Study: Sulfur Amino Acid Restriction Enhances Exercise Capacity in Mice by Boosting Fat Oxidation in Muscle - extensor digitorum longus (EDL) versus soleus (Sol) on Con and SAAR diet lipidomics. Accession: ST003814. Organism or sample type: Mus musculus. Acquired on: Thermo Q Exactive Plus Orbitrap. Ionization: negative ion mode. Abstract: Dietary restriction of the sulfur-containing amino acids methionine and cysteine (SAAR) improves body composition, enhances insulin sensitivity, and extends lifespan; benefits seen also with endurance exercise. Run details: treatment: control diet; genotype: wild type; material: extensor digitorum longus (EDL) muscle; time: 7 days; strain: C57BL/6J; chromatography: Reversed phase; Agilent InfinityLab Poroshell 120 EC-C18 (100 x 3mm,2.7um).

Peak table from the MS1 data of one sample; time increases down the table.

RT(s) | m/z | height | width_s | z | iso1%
658 | 351.221 | 2.6e5 | 12 | - | -
658 | 667.551 | 2.5e5 | 15 | - | -
658 | 507.441 | 2.0e5 | 10 | - | -
659 | 850.577 | 1.4e6 | 19 | 1 | 43
659 | 981.549 | 8.6e5 | 8 | 1 | 61
659 | 539.468 | 3.6e5 | 18 | 1 | 40
659 | 313.192 | 3.2e5 | 15 | - | -
659 | 751.576 | 3.1e5 | 21 | - | -
659 | 961.567 | 3.1e5 | 22 | 1 | 69
659 | 719.616 | 2.2e5 | 7 | - | -
659 | 778.595 | 2.0e5 | 62 | - | -
659 | 708.249 | 2.0e5 | 15 | - | -
659 | 393.268 | 1.8e5 | 7 | - | -
659 | 651.557 | 1.7e5 | 60 | - | -
659 | 659.548 | 1.6e5 | 4 | - | -
659 | 856.529 | 1.5e5 | 34 | - | -
659 | 824.522 | 1.4e5 | 7 | - | -
660 | 250.146 | 2.8e5 | 10 | - | -
660 | 339.290 | 2.5e5 | 6 | - | -
660 | 978.568 | 2.1e5 | 25 | 1 | 62
660 | 733.297 | 1.8e5 | 38 | - | -
660 | 330.252 | 1.8e5 | 7 | - | -
660 | 737.284 | 1.6e5 | 14 | - | -
662 | 880.571 | 1.1e6 | 11 | 1 | 53
662 | 859.587 | 1.1e6 | 10 | 1 | 67
662 | 553.484 | 4.4e5 | 25 | - | -
662 | 579.499 | 2.9e5 | 25 | - | -
662 | 841.628 | 2.2e5 | 60 | - | -
662 | 746.498 | 2.1e5 | 18 | - | -
662 | 379.283 | 2.1e5 | 15 | - | -
662 | 340.211 | 2.0e5 | 6 | - | -
662 | 872.522 | 2.0e5 | 13 | 1 | 45
662 | 280.236 | 1.5e5 | 15 | - | -
662 | 836.509 | 1.4e5 | 28 | - | -
663 | 551.337 | 3.5e5 | 15 | 1 | 47
663 | 832.570 | 3.5e5 | 14 | 1 | 45
663 | 878.556 | 3.4e5 | 20 | 1 | 44
663 | 856.572 | 2.8e5 | 13 | 1 | 61
663 | 897.478 | 2.5e5 | 10 | 1 | 55
663 | 393.338 | 1.7e5 | 14 | - | -
663 | 930.571 | 1.4e5 | 11 | - | -
665 | 435.384 | 6.5e5 | 11 | 1 | 30
665 | 523.473 | 3.9e5 | 15 | 1 | 36
665 | 567.499 | 2.8e5 | 11 | 1 | 46
665 | 309.280 | 2.4e5 | 56 | - | -
665 | 549.488 | 1.9e5 | 13 | - | -
665 | 459.327 | 1.6e5 | 11 | - | -
666 | 449.254 | 8.6e5 | 11 | 1 | 28
666 | 541.501 | 3.9e5 | 8 | 1 | 30
666 | 791.451 | 3.4e5 | 10 | 1 | 55
666 | 436.206 | 1.8e5 | 136 | - | -
666 | 760.590 | 1.6e5 | 8 | - | -
666 | 956.586 | 1.5e5 | 15 | 1 | 55
666 | 586.469 | 1.4e5 | 18 | - | -
667 | 626.271 | 1.0e6 | 10 | 1 | 28
667 | 457.369 | 5.9e5 | 11 | 1 | 42
667 | 485.231 | 4.7e5 | 10 | 1 | 29
667 | 537.489 | 4.6e5 | 11 | 1 | 39
667 | 827.428 | 4.0e5 | 10 | 1 | 67
667 | 830.556 | 3.9e5 | 11 | 1 | 56
667 | 854.448 | 3.4e5 | 8 | 1 | 43
667 | 678.981 | 2.0e5 | 126 | 1 | 55
667 | 327.290 | 2.0e5 | 11 | - | -
667 | 600.485 | 2.0e5 | 11 | - | -
667 | 554.487 | 1.8e5 | 24 | - | -
667 | 642.496 | 1.5e5 | 15 | - | -
669 | 345.282 | 1.2e6 | 11 | 1 | 20
669 | 567.518 | 5.2e5 | 8 | 1 | 37
669 | 467.447 | 4.4e5 | 14 | 1 | 30
669 | 493.345 | 4.2e5 | 10 | 1 | 39
669 | 395.353 | 3.4e5 | 14 | 1 | 24
669 | 399.215 | 2.2e5 | 8 | - | -
669 | 321.280 | 2.1e5 | 39 | - | -
669 | 441.263 | 1.9e5 | 8 | - | -
669 | 346.262 | 1.8e5 | 7 | - | -
669 | 359.277 | 1.5e5 | 8 | - | -
669 | 566.521 | 1.5e5 | 8 | - | -
670 | 563.504 | 4.0e5 | 10 | 1 | 43
670 | 347.258 | 3.1e5 | 8 | - | -
670 | 385.186 | 3.0e5 | 11 | - | -
670 | 502.346 | 3.0e5 | 6 | - | -
670 | 529.365 | 2.8e5 | 7 | - | -
670 | 344.286 | 2.6e5 | 11 | - | -
670 | 445.255 | 2.5e5 | 10 | - | -
670 | 617.382 | 2.4e5 | 8 | - | -
670 | 981.860 | 2.3e5 | 10 | 1 | 67
670 | 345.263 | 2.0e5 | 8 | - | -
670 | 554.386 | 1.9e5 | 8 | - | -
670 | 590.362 | 1.9e5 | 7 | - | -
670 | 612.486 | 1.6e5 | 18 | - | -
670 | 468.281 | 1.5e5 | 7 | - | -
670 | 495.405 | 1.5e5 | 36 | - | -
670 | 547.251 | 1.4e5 | 6 | - | -
672 | 466.369 | 1.2e6 | 11 | 1 | 39
672 | 638.441 | 4.0e5 | 10 | 1 | 31
672 | 838.524 | 3.2e5 | 66 | 1 | 51
672 | 609.510 | 2.3e5 | 52 | 1 | 51
672 | 511.274 | 2.2e5 | 10 | 1 | 49
673 | 874.580 | 6.9e5 | 28 | 1 | 49
673 | 355.265 | 2.7e5 | 10 | - | -
673 | 399.252 | 2.6e5 | 22 | 1 | 31
673 | 615.442 | 2.2e5 | 10 | 1 | 55
673 | 339.269 | 1.8e5 | 28 | - | -
673 | 772.514 | 1.4e5 | 24 | - | -
674 | 269.104 | 1.9e5 | 6 | - | -
674 | 436.299 | 1.7e5 | 8 | - | -
674 | 818.535 | 1.5e5 | 13 | 1 | 56
674 | 463.319 | 1.4e5 | 8 | - | -
676 | 310.275 | 3.7e5 | 8 | - | -
676 | 551.504 | 1.9e5 | 17 | 1 | 36
676 | 555.517 | 1.8e5 | 7 | - | -
677 | 463.416 | 4.9e5 | 22 | 1 | 36
677 | 418.296 | 4.7e5 | 10 | 1 | 29
677 | 605.406 | 2.4e5 | 11 | 1 | 46
677 | 922.581 | 2.0e5 | 18 | 1 | 64
677 | 453.337 | 1.7e5 | 15 | - | -
679 | 468.089 | 5.1e5 | 10 | 1 | 25
679 | 437.400 | 3.7e5 | 15 | 1 | 29
679 | 223.028 | 2.6e5 | 13 | - | -
679 | 776.487 | 2.3e5 | 18 | 1 | 49
679 | 453.395 | 1.4e5 | 21 | - | -
680 | 496.973 | 1.4e5 | 52 | - | -
681 | 331.264 | 1.5e6 | 10 | 1 | 24
681 | 501.408 | 5.8e5 | 11 | 1 | 32
681 | 528.427 | 4.2e5 | 11 | 1 | 35
681 | 547.434 | 2.5e5 | 8 | 1 | 24
681 | 418.332 | 1.6e5 | 10 | - | -
681 | 477.358 | 1.5e5 | 28 | - | -
681 | 813.598 | 1.4e5 | 42 | - | -
681 | 823.531 | 1.4e5 | 31 | - | -
683 | 865.503 | 8.5e5 | 11 | 1 | 61
683 | 873.569 | 7.2e5 | 10 | - | -
683 | 255.822 | 1.4e5 | 60 | - | -
684 | 535.473 | 1.0e6 | 15 | 1 | 35
684 | 323.296 | 9.1e5 | 13 | 1 | 23
684 | 817.503 | 8.0e5 | 10 | 1 | 54
684 | 820.513 | 7.8e5 | 17 | 1 | 54
684 | 389.270 | 5.5e5 | 10 | 1 | 30
684 | 769.503 | 5.3e5 | 11 | 1 | 56
684 | 598.469 | 2.6e5 | 17 | 1 | 41
684 | 269.385 | 2.4e5 | 18 | - | -
684 | 841.503 | 2.0e5 | 11 | 1 | 46
686 | 626.271 | 8.0e5 | 10 | 1 | 30
686 | 655.422 | 7.0e5 | 20 | 1 | 43
686 | 481.463 | 2.9e5 | 10 | 1 | 36
686 | 705.017 | 2.3e5 | 144 | - | -
686 | 427.322 | 1.9e5 | 11 | - | -
686 | 793.504 | 1.7e5 | 13 | - | -
686 | 628.568 | 1.7e5 | 11 | - | -
686 | 509.421 | 1.6e5 | 14 | 1 | 36
687 | 243.160 | 1.4e5 | 15 | - | -
688 | 355.286 | 8.8e5 | 22 | 1 | 25
688 | 539.504 | 7.1e5 | 8 | 1 | 42
688 | 969.860 | 4.9e5 | 10 | 1 | 64
688 | 433.255 | 4.0e5 | 10 | 1 | 24
688 | 561.487 | 3.0e5 | 8 | - | -
688 | 463.012 | 2.2e5 | 56 | - | -
688 | 961.569 | 1.7e5 | 10 | 1 | 73
688 | 461.015 | 1.5e5 | 45 | - | -
688 | 571.451 | 1.4e5 | 17 | - | -
690 | 311.296 | 1.4e6 | 27 | 1 | 22
690 | 975.545 | 2.1e5 | 10 | 1 | 60
690 | 465.009 | 1.8e5 | 52 | - | -
690 | 967.571 | 1.7e5 | 15 | 1 | 67
690 | 327.207 | 1.4e5 | 10 | - | -
691 | 466.073 | 5.2e5 | 10 | 1 | 31
691 | 626.502 | 1.6e5 | 25 | - | -
691 | 607.421 | 1.5e5 | 11 | 1 | 38
691 | 257.819 | 1.4e5 | 53 | - | -
693 | 307.264 | 9.7e5 | 13 | 1 | 19
693 | 706.016 | 2.8e5 | 62 | - | -
693 | 333.280 | 1.7e5 | 55 | - | -
694 | 931.594 | 3.3e5 | 10 | 1 | 56
694 | 319.264 | 2.6e5 | 56 | - | -
694 | 403.264 | 2.5e5 | 11 | 1 | 26
694 | 834.585 | 1.6e5 | 14 | 1 | 47
695 | 369.301 | 1.0e6 | 13 | 1 | 25
695 | 509.457 | 5.0e5 | 11 | 1 | 34
695 | 343.264 | 2.1e5 | 41 | 1 | 30
697 | 778.503 | 1.2e6 | 16 | 1 | 49
697 | 593.515 | 3.5e5 | 21 | 1 | 39
698 | 479.447 | 1.4e6 | 11 | 1 | 34
698 | 745.503 | 2.4e5 | 14 | 1 | 44
698 | 339.302 | 2.2e5 | 8 | - | -
698 | 579.133 | 2.0e5 | 10 | - | -
698 | 406.278 | 1.8e5 | 10 | - | -
698 | 542.442 | 1.5e5 | 10 | - | -
700 | 623.526 | 4.4e5 | 20 | 1 | 42
700 | 411.385 | 1.8e5 | 10 | - | -
700 | 471.333 | 1.7e5 | 10 | - | -
700 | 706.280 | 1.7e5 | 9 | - | -
701 | 806.533 | 7.8e5 | 11 | 1 | 48
701 | 565.521 | 4.1e5 | 13 | - | -
701 | 628.517 | 1.8e5 | 14 | 1 | 33
701 | 549.489 | 1.5e5 | 28 | 1 | 42
703 | 734.311 | 7.7e5 | 9 | 1 | 33
703 | 595.531 | 3.9e5 | 11 | - | -
703 | 523.401 | 2.4e5 | 10 | 1 | 31
703 | 802.503 | 1.9e5 | 21 | 1 | 57
704 | 872.566 | 7.5e5 | 11 | 1 | 53
704 | 337.312 | 4.8e5 | 13 | 1 | 27
704 | 693.472 | 4.2e5 | 10 | 1 | 47
704 | 750.306 | 2.9e5 | 10 | 1 | 33
704 | 861.592 | 2.3e5 | 45 | - | -
705 | 876.597 | 7.5e5 | 18 | 1 | 50
705 | 878.498 | 2.5e5 | 14 | 1 | 67
705 | 515.214 | 1.5e5 | 13 | - | -
707 | 789.495 | 2.9e5 | 8 | 1 | 46
707 | 780.515 | 2.6e5 | 30 | 1 | 52
707 | 754.504 | 1.7e5 | 10 | 1 | 48
707 | 553.447 | 1.5e5 | 14 | 1 | 39
708 | 743.488 | 3.7e5 | 11 | 1 | 45
708 | 729.474 | 2.1e5 | 10 | 1 | 59
710 | 654.303 | 1.5e6 | 10 | 1 | 28
710 | 867.519 | 1.7e5 | 10 | 1 | 59
710 | 481.426 | 1.6e5 | 15 | - | -
711 | 896.566 | 1.1e6 | 11 | 1 | 57
711 | 915.547 | 6.9e5 | 10 | 1 | 62
711 | 830.497 | 2.8e5 | 13 | - | -
711 | 227.165 | 2.0e5 | 11 | - | -
711 | 818.499 | 2.0e5 | 11 | - | -
711 | 891.504 | 1.6e5 | 8 | 1 | 50
712 | 473.282 | 9.7e5 | 22 | 1 | 29
712 | 911.503 | 2.5e5 | 7 | 1 | 74
712 | 918.521 | 2.3e5 | 10 | 1 | 59
714 | 819.518 | 1.4e6 | 13 | 1 | 61
714 | 518.243 | 7.4e5 | 10 | 1 | 36
714 | 385.169 | 6.0e5 | 10 | 1 | 27
714 | 439.215 | 5.3e5 | 8 | 1 | 26
714 | 537.250 | 2.7e5 | 8 | 1 | 45
714 | 385.157 | 1.8e5 | 10 | - | -
714 | 808.511 | 1.6e5 | 11 | 1 | 60
714 | 495.219 | 1.6e5 | 10 | - | -
714 | 903.681 | 1.4e5 | 11 | 1 | 71
715 | 383.317 | 5.7e5 | 10 | - | -
715 | 924.597 | 5.3e5 | 8 | 1 | 64
715 | 795.519 | 2.6e5 | 8 | - | -
715 | 781.566 | 1.8e5 | 6 | 1 | 59
715 | 407.314 | 1.8e5 | 7 | - | -
715 | 878.607 | 1.6e5 | 17 | - | -
717 | 719.487 | 1.2e6 | 14 | 1 | 39
717 | 467.104 | 4.4e5 | 8 | - | -
717 | 774.529 | 3.9e5 | 19 | 1 | 42
717 | 760.516 | 2.8e5 | 6 | - | -
717 | 708.013 | 2.7e5 | 116 | - | -
717 | 769.503 | 2.1e5 | 7 | - | -
717 | 747.611 | 1.6e5 | 39 | - | -
718 | 513.343 | 8.6e5 | 8 | - | -
718 | 880.513 | 6.9e5 | 15 | - | -
718 | 882.522 | 5.5e5 | 7 | - | -
718 | 744.637 | 3.7e5 | 67 | - | -
718 | 481.353 | 1.6e5 | 6 | - | -
718 | 439.379 | 1.4e5 | 10 | - | -
719 | 739.519 | 1.3e6 | 7 | 1 | 73
719 | 734.310 | 8.3e5 | 8 | - | -
719 | 575.505 | 3.0e5 | 15 | - | -
719 | 469.101 | 2.9e5 | 8 | - | -
719 | 991.576 | 2.9e5 | 6 | 1 | 63
719 | 997.764 | 2.8e5 | 6 | - | -
719 | 579.499 | 2.7e5 | 4 | - | -
721 | 416.317 | 1.3e6 | 12 | 1 | 44
721 | 685.395 | 1.2e6 | 12 | 1 | 39
721 | 563.504 | 8.6e5 | 15 | - | -
721 | 958.559 | 7.5e5 | 6 | 1 | 38
721 | 460.145 | 7.4e5 | 14 | - | -
721 | 857.518 | 7.2e5 | 7 | - | -
721 | 367.273 | 6.6e5 | 15 | - | -
721 | 813.537 | 5.8e5 | 8 | 1 | 47
721 | 379.252 | 5.2e5 | 12 | - | -
721 | 455.352 | 5.1e5 | 7 | - | -
721 | 448.273 | 4.7e5 | 18 | - | -
721 | 219.891 | 4.6e5 | 8 | - | -
721 | 221.889 | 2.8e5 | 15 | - | -
722 | 828.517 | 1.4e6 | 7 | 1 | 51
722 | 493.462 | 1.3e6 | 10 | 1 | 25
722 | 458.145 | 1.0e6 | 14 | - | -
722 | 814.503 | 1.0e6 | 8 | 1 | 32
722 | 250.054 | 9.5e5 | 10 | - | -
722 | 739.406 | 8.7e5 | 10 | 1 | 36
722 | 220.147 | 7.7e5 | 14 | - | -
722 | 931.592 | 7.5e5 | 10 | 1 | 90
722 | 299.260 | 4.9e5 | 14 | - | -
722 | 397.369 | 4.5e5 | 7 | - | -
722 | 523.473 | 3.2e5 | 17 | - | -
722 | 539.504 | 2.2e5 | 18 | - | -
722 | 411.349 | 1.9e5 | 15 | - | -
724 | 613.539 | 1.5e6 | 7 | - | -
724 | 482.364 | 1.3e6 | 10 | 1 | 25
724 | 653.534 | 1.2e6 | 7 | 1 | 27
724 | 753.523 | 1.2e6 | 12 | 1 | 25
724 | 512.244 | 1.1e6 | 10 | - | -
724 | 567.099 | 1.0e6 | 10 | - | -
724 | 567.960 | 9.3e5 | 10 | - | -
724 | 581.514 | 8.0e5 | 10 | - | -
724 | 269.212 | 7.0e5 | 26 | - | -
724 | 321.210 | 6.9e5 | 8 | - | -
724 | 977.773 | 6.5e5 | 12 | 1 | 55
724 | 967.882 | 3.0e5 | 10 | - | -
724 | 417.280 | 3.0e5 | 10 | - | -
724 | 659.452 | 2.8e5 | 12 | - | -
724 | 353.216 | 2.6e5 | 6 | - | -
724 | 450.256 | 2.5e5 | 8 | - | -
724 | 443.352 | 2.2e5 | 15 | - | -
724 | 223.028 | 2.2e5 | 14 | - | -
725 | 353.200 | 1.4e6 | 10 | - | -
725 | 279.163 | 1.2e6 | 10 | - | -
725 | 397.226 | 1.1e6 | 8 | - | -
725 | 283.721 | 9.4e5 | 10 | - | -
725 | 455.145 | 7.8e5 | 14 | - | -
725 | 457.143 | 7.3e5 | 11 | - | -
725 | 451.251 | 6.9e5 | 6 | - | -
725 | 858.522 | 6.8e5 | 8 | - | -
725 | 287.994 | 6.5e5 | 237 | - | -
725 | 397.332 | 5.7e5 | 11 | - | -
725 | 441.250 | 5.0e5 | 11 | - | -
725 | 242.176 | 4.4e5 | 11 | - | -
725 | 564.507 | 2.6e5 | 17 | - | -
726 | 313.216 | 1.4e6 | 15 | - | -
726 | 477.430 | 1.0e6 | 8 | 1 | 30
726 | 595.530 | 9.7e5 | 8 | - | -
726 | 565.519 | 8.9e5 | 10 | - | -
726 | 349.273 | 7.5e5 | 14 | - | -
726 | 717.297 | 6.7e5 | 4 | - | -
726 | 762.634 | 6.2e5 | 11 | - | -
726 | 747.650 | 5.8e5 | 10 | - | -
726 | 457.368 | 5.2e5 | 6 | - | -
726 | 695.582 | 4.6e5 | 7 | - | -
726 | 409.369 | 4.6e5 | 19 | - | -
726 | 609.546 | 3.8e5 | 14 | - | -
726 | 693.603 | 1.9e5 | 11 | - | -
728 | 459.143 | 8.9e5 | 14 | - | -
728 | 339.269 | 8.2e5 | 31 | - | -
728 | 381.241 | 6.5e5 | 15 | - | -
728 | 509.494 | 6.2e5 | 11 | - | -
728 | 579.535 | 5.4e5 | 8 | - | -
728 | 346.283 | 5.0e5 | 12 | - | -
728 | 463.146 | 4.9e5 | 10 | - | -
728 | 621.547 | 4.6e5 | 14 | - | -
728 | 997.764 | 4.2e5 | 4 | - | -
728 | 535.473 | 2.6e5 | 11 | - | -
729 | 423.384 | 3.8e5 | 22 | - | -
729 | 423.223 | 3.0e5 | 18 | - | -
729 | 245.102 | 2.9e5 | 4 | - | -
729 | 525.249 | 2.7e5 | 43 | - | -
729 | 462.148 | 2.4e5 | 6 | - | -
729 | 679.588 | 2.2e5 | 8 | - | -
730 | 655.421 | 6.3e5 | 15 | 1 | 45
730 | 341.223 | 5.5e5 | 7 | - | -
730 | 368.241 | 3.2e5 | 7 | - | -
730 | 965.760 | 2.9e5 | 29 | 1 | 74
730 | 463.345 | 2.0e5 | 8 | - | -
730 | 405.278 | 1.9e5 | 7 | - | -
730 | 611.526 | 1.8e5 | 8 | - | -
732 | 919.880 | 4.4e5 | 7 | - | -
732 | 745.610 | 3.1e5 | 8 | - | -
732 | 560.446 | 2.2e5 | 7 | - | -
732 | 653.362 | 1.9e5 | 6 | - | -
732 | 509.347 | 1.8e5 | 7 | - | -
733 | 273.135 | 1.3e6 | 10 | - | -
733 | 806.498 | 1.3e6 | 13 | 1 | 54
733 | 698.605 | 1.2e6 | 11 | 1 | 51
733 | 671.586 | 1.2e6 | 13 | 1 | 43
733 | 734.310 | 8.6e5 | 11 | 1 | 29
733 | 451.343 | 7.9e5 | 10 | 1 | 27
733 | 907.534 | 6.2e5 | 8 | 1 | 60
733 | 816.518 | 5.3e5 | 10 | - | -
733 | 370.304 | 5.3e5 | 7 | - | -
733 | 615.442 | 4.1e5 | 10 | 1 | 46
733 | 824.535 | 4.0e5 | 13 | 1 | 30
733 | 381.229 | 2.9e5 | 18 | - | -
733 | 383.296 | 2.6e5 | 7 | - | -
733 | 924.596 | 2.5e5 | 6 | 1 | 44
733 | 621.371 | 2.3e5 | 7 | 1 | 39
733 | 525.488 | 2.0e5 | 7 | - | -
733 | 688.268 | 1.9e5 | 10 | - | -
733 | 347.331 | 1.8e5 | 6 | - | -
733 | 421.330 | 1.7e5 | 21 | - | -
733 | 737.285 | 1.5e5 | 8 | - | -
735 | 494.400 | 1.4e6 | 8 | 1 | 35
735 | 666.472 | 4.9e5 | 6 | 1 | 37
735 | 750.305 | 3.8e5 | 8 | 1 | 35
735 | 595.567 | 3.1e5 | 7 | - | -
735 | 393.299 | 3.0e5 | 8 | - | -
735 | 340.273 | 3.0e5 | 15 | - | -
735 | 582.417 | 2.7e5 | 8 | - | -
735 | 484.343 | 2.6e5 | 7 | - | -
735 | 499.363 | 2.3e5 | 11 | - | -
735 | 557.397 | 2.0e5 | 7 | - | -
735 | 645.412 | 1.8e5 | 8 | - | -
735 | 593.551 | 1.7e5 | 7 | - | -
735 | 530.376 | 1.7e5 | 10 | - | -
735 | 651.557 | 1.7e5 | 43 | - | -
735 | 255.197 | 1.6e5 | 61 | - | -
735 | 337.311 | 1.4e5 | 31 | - | -
736 | 295.264 | 6.5e5 | 10 | 1 | 19
736 | 793.502 | 6.1e5 | 10 | 1 | 53
736 | 798.531 | 4.9e5 | 8 | 1 | 45
736 | 859.534 | 3.2e5 | 17 | - | -
736 | 939.849 | 2.7e5 | 11 | 1 | 72
736 | 647.433 | 2.6e5 | 7 | 1 | 40
